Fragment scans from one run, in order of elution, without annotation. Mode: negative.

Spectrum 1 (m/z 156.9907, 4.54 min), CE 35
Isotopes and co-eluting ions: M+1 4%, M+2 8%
strong (>30%): 59.014

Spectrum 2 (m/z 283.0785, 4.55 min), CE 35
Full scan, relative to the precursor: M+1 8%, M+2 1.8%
strong (>30%): 61.988
weak (<5%): 151.026

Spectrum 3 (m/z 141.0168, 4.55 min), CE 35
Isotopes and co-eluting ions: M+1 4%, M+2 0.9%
strong (>30%): 59.014
weak (<5%): 92.631

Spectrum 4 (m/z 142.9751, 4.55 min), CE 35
strong (>30%): 59.014
weak (<5%): 71.045 80.078 137.083

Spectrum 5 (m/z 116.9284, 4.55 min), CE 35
strong (>30%): 59.013 73.029 99.926 116.928

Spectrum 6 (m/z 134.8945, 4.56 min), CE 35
strong (>30%): 134.894
medium (5-30%): 59.013 75.008 99.925 107.036 107.050 116.847

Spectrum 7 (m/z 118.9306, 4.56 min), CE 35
strong (>30%): 59.014

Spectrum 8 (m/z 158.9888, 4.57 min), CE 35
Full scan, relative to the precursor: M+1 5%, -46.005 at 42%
strong (>30%): 59.014
medium (5-30%): 61.018
weak (<5%): 60.017 65.923 74.938 89.988 110.879 137.960

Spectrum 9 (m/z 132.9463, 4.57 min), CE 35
strong (>30%): 59.013
medium (5-30%): 62.087 82.906

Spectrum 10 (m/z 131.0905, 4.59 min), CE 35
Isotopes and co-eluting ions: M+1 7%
strong (>30%): 131.090
medium (5-30%): 58.022 66.017

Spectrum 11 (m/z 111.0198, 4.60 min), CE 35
strong (>30%): 58.250 71.660 77.476 111.020

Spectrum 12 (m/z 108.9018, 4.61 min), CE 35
strong (>30%): 50.829 53.014 55.262 56.290 75.976 81.800 108.902

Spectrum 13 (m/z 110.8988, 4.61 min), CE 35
strong (>30%): 58.009 71.922 110.899

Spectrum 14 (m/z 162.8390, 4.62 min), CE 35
strong (>30%): 61.988 162.839
medium (5-30%): 59.013 88.109 99.064

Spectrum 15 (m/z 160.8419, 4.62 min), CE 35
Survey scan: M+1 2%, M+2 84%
strong (>30%): 59.013 160.842
medium (5-30%): 51.339 56.706 75.169 80.425 92.038 96.478 108.257

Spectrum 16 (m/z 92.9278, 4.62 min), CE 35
strong (>30%): 59.013 63.532 64.958 65.014 78.519

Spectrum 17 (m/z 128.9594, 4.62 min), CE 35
strong (>30%): 50.542 57.094 72.598 75.004

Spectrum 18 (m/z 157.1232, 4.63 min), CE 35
strong (>30%): 59.014

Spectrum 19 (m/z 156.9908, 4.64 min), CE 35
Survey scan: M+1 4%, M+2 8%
strong (>30%): 59.014

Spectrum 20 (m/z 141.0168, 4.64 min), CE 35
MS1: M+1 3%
strong (>30%): 59.014
weak (<5%): 74.889

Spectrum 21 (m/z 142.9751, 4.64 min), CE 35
strong (>30%): 59.014
weak (<5%): 57.059 69.981 127.129

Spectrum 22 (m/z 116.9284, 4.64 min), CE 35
strong (>30%): 59.013 73.029 99.926 116.928
medium (5-30%): 72.878

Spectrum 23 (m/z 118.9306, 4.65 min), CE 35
strong (>30%): 59.014

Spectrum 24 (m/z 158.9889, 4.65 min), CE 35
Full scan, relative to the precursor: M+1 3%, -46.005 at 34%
strong (>30%): 59.014
medium (5-30%): 61.018
weak (<5%): 68.903 132.030

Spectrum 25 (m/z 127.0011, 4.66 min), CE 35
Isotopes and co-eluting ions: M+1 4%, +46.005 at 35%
strong (>30%): 59.014
medium (5-30%): 56.075 56.197 59.866 66.541 68.521 97.418 103.351

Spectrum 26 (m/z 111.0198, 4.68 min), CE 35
strong (>30%): 52.044 52.471 56.337 63.785 82.401 87.275 91.129 91.658 111.020

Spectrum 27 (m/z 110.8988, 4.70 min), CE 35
strong (>30%): 52.109 53.997 54.420 62.098 65.831 74.505 77.678 83.815 103.754

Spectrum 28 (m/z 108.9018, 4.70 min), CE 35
strong (>30%): 56.754 62.915 70.452 70.750 88.295

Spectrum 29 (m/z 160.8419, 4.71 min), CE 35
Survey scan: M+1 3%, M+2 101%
strong (>30%): 160.842
medium (5-30%): 52.976 58.985 67.932 116.083 132.842

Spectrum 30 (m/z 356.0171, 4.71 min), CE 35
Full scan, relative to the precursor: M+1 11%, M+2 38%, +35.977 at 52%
strong (>30%): 150.042 282.084
medium (5-30%): 133.015
weak (<5%): 52.968 78.098 108.020 108.902 170.908 269.830 272.749 283.087 330.848 332.129

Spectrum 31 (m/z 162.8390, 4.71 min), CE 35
strong (>30%): 61.988 162.838
medium (5-30%): 115.142 116.863

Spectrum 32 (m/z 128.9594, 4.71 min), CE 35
strong (>30%): 50.243 51.407 52.831 53.972 58.621 62.295 71.835 73.691 95.693 99.001 107.183

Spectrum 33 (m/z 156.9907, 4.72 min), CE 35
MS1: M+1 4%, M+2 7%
strong (>30%): 59.014

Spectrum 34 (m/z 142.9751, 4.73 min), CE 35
strong (>30%): 59.014
weak (<5%): 55.548 57.226 72.747 77.600 88.696 95.832 100.831 110.598 121.084 121.224 140.743

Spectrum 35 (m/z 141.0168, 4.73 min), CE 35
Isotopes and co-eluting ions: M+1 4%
strong (>30%): 59.014
weak (<5%): 81.931

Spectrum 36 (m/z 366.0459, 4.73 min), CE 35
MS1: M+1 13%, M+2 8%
strong (>30%): 150.042 282.084
medium (5-30%): 133.015
weak (<5%): 66.054 75.922 108.020 110.899 205.239 262.115 283.088 297.278

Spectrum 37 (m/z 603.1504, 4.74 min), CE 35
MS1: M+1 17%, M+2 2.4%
strong (>30%): 150.042 282.084
medium (5-30%): 283.088 320.058
weak (<5%): 133.015 151.045 284.089

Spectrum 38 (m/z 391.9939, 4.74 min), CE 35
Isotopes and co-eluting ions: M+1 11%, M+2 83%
strong (>30%): 108.902
medium (5-30%): 150.042 282.084
weak (<5%): 57.057 99.917 182.902 355.195

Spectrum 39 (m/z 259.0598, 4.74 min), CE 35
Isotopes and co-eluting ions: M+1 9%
strong (>30%): 108.858 108.901 110.899 118.066 199.169 221.842

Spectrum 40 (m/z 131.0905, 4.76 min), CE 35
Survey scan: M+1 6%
strong (>30%): 131.090
medium (5-30%): 78.898 97.945 101.068

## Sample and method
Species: Vibrio cholerae
Mass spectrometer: Thermo Fusion Orbitrap
Sample: strain: N16961 background; method: hilic neg; material: bacterial cells
Study: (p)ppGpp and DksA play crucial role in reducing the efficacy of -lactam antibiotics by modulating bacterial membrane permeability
